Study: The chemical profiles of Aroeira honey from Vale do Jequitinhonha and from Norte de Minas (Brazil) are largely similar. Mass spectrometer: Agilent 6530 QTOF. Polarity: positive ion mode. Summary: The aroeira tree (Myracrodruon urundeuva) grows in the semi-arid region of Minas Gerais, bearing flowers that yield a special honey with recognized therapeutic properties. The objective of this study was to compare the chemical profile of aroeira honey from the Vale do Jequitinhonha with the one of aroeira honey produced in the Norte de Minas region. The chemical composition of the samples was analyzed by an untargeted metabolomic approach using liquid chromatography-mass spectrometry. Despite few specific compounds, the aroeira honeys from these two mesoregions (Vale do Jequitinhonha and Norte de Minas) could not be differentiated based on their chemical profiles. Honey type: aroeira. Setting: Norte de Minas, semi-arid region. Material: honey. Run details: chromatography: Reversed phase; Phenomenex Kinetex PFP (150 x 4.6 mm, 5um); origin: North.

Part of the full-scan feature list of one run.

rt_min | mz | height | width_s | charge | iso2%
11.80 | 402.083 | 1.6e3 | 4 | - | -
11.80 | 346.150 | 1.4e3 | 4 | - | -
11.80 | 621.201 | 1.3e3 | 3 | - | -
11.80 | 116.973 | 1.3e3 | 25 | - | -
11.80 | 323.138 | 1.2e3 | 5 | - | -
11.80 | 236.057 | 1.2e3 | 2 | - | -
11.80 | 441.801 | 1.2e3 | 4 | - | -
11.80 | 273.173 | 1.1e3 | 11 | - | -
11.80 | 167.031 | 1.1e3 | 12 | - | -
11.80 | 246.001 | 1.1e3 | 3 | - | -
11.81 | 495.095 | 4.4e3 | 3 | - | -
11.81 | 309.128 | 4.0e3 | 5 | - | -
11.81 | 379.104 | 3.4e3 | 5 | 1 | -
11.81 | 211.082 | 3.2e3 | 3 | - | -
11.81 | 291.193 | 2.9e3 | 12 | - | -
11.81 | 237.105 | 2.9e3 | 3 | - | -
11.81 | 111.042 | 2.5e3 | 7 | - | -
11.81 | 368.094 | 2.5e3 | 3 | - | -
11.81 | 365.105 | 2.2e3 | 21 | - | -
11.81 | 371.062 | 1.6e3 | 4 | - | -
11.81 | 685.359 | 1.6e3 | 4 | - | -
11.81 | 194.990 | 1.5e3 | 5 | - | -
11.81 | 136.110 | 1.3e3 | 27 | - | -
11.81 | 261.040 | 1.2e3 | 14 | - | -
11.81 | 224.139 | 1.1e3 | 5 | - | -
11.81 | 311.131 | 1.1e3 | 5 | - | -
11.81 | 376.201 | 1.1e3 | 7 | - | -
11.81 | 197.113 | 1.1e3 | 8 | - | -
11.82 | 237.108 | 3.1e3 | 6 | - | -
11.82 | 306.100 | 2.1e3 | 3 | - | -
11.82 | 281.043 | 1.3e3 | 10 | - | -
11.82 | 151.109 | 1.3e3 | 13 | - | -
11.82 | 147.980 | 1.2e3 | 3 | - | -
11.82 | 446.796 | 1.1e3 | 21 | - | -
11.82 | 213.039 | 1.1e3 | 6 | - | -
11.82 | 161.092 | 1.1e3 | 7 | - | -
11.82 | 736.378 | 1.0e3 | 6 | - | -
11.82 | 279.114 | 1.0e3 | 4 | - | -
11.82 | 292.195 | 1.0e3 | 11 | - | -
11.83 | 209.113 | 4.0e3 | 6 | - | -
11.83 | 262.235 | 3.4e3 | 4 | - | -
11.83 | 181.119 | 3.3e3 | 4 | - | -
11.83 | 289.101 | 2.6e3 | 4 | - | -
11.83 | 163.110 | 2.1e3 | 6 | - | -
11.83 | 161.056 | 1.9e3 | 22 | - | -
11.83 | 313.174 | 1.5e3 | 8 | - | -
11.83 | 121.099 | 1.3e3 | 3 | - | -
11.83 | 305.064 | 1.3e3 | 4 | - | -
11.83 | 228.155 | 1.0e3 | 3 | - | -
11.83 | 191.103 | 4.1e3 | 4 | - | -
11.83 | 369.149 | 4.0e3 | 4 | - | -
11.83 | 102.125 | 2.3e3 | 34 | - | -
11.83 | 198.146 | 1.8e3 | 3 | - | -
11.83 | 317.118 | 1.6e3 | 12 | - | -
11.83 | 210.146 | 1.4e3 | 6 | - | -
11.83 | 389.201 | 1.2e3 | 6 | - | -
11.83 | 193.155 | 1.1e3 | 17 | - | -
11.83 | 153.087 | 1.0e3 | 8 | - | -
11.83 | 127.070 | 1.0e3 | 15 | - | -
11.84 | 283.084 | 4.3e3 | 4 | - | -
11.84 | 246.204 | 3.1e3 | 5 | 1 | -
11.84 | 289.097 | 2.4e3 | 7 | - | -
11.84 | 348.124 | 1.8e3 | 9 | - | -
11.84 | 270.111 | 1.6e3 | 5 | - | -
11.84 | 391.278 | 1.4e3 | 4 | - | -
11.84 | 149.092 | 1.4e3 | 5 | - | -
11.84 | 265.019 | 1.3e3 | 9 | - | -
11.84 | 143.058 | 1.2e3 | 8 | - | -
11.85 | 148.109 | 3.9e3 | 37 | - | -
11.85 | 316.116 | 3.7e3 | 4 | - | -
11.85 | 315.110 | 1.7e3 | 5 | - | -
11.85 | 133.098 | 1.6e3 | 25 | - | -
11.85 | 299.086 | 1.3e3 | 8 | - | -
11.85 | 352.095 | 1.3e3 | 5 | - | -
11.85 | 264.101 | 1.3e3 | 4 | - | -
11.85 | 299.054 | 1.0e3 | 4 | - | -
11.85 | 230.114 | 1.0e3 | 3 | - | -
11.86 | 382.146 | 1.2e3 | 12 | - | -
11.86 | 425.214 | 1.1e3 | 9 | - | -
11.86 | 436.211 | 1.1e3 | 4 | - | -
11.86 | 251.022 | 1.1e3 | 8 | - | -
11.87 | 428.228 | 3.1e3 | 4 | 2 | -
11.87 | 243.153 | 2.0e3 | 10 | - | -
11.87 | 111.086 | 1.5e3 | 11 | - | -
11.87 | 195.063 | 1.5e3 | 6 | - | -
11.87 | 454.196 | 1.2e3 | 4 | - | -
11.87 | 154.059 | 1.1e3 | 5 | - | -
11.87 | 361.097 | 9.8e2 | 6 | - | -
11.88 | 235.090 | 1.1e3 | 4 | - | -
11.88 | 270.144 | 1.1e3 | 5 | - | -
11.88 | 151.027 | 1.1e3 | 4 | - | -
11.89 | 412.173 | 4.0e3 | 4 | 1 | -
11.89 | 118.084 | 3.0e3 | 29 | - | -
11.89 | 581.276 | 2.8e3 | 4 | 1 | -
11.89 | 257.099 | 1.2e3 | 3 | - | -
11.89 | 275.117 | 1.4e3 | 8 | - | -
11.89 | 269.100 | 1.3e3 | 8 | - | -
11.89 | 567.296 | 1.2e3 | 7 | - | -
11.89 | 421.073 | 1.2e3 | 3 | - | -
11.90 | 123.096 | 3.7e3 | 34 | - | -
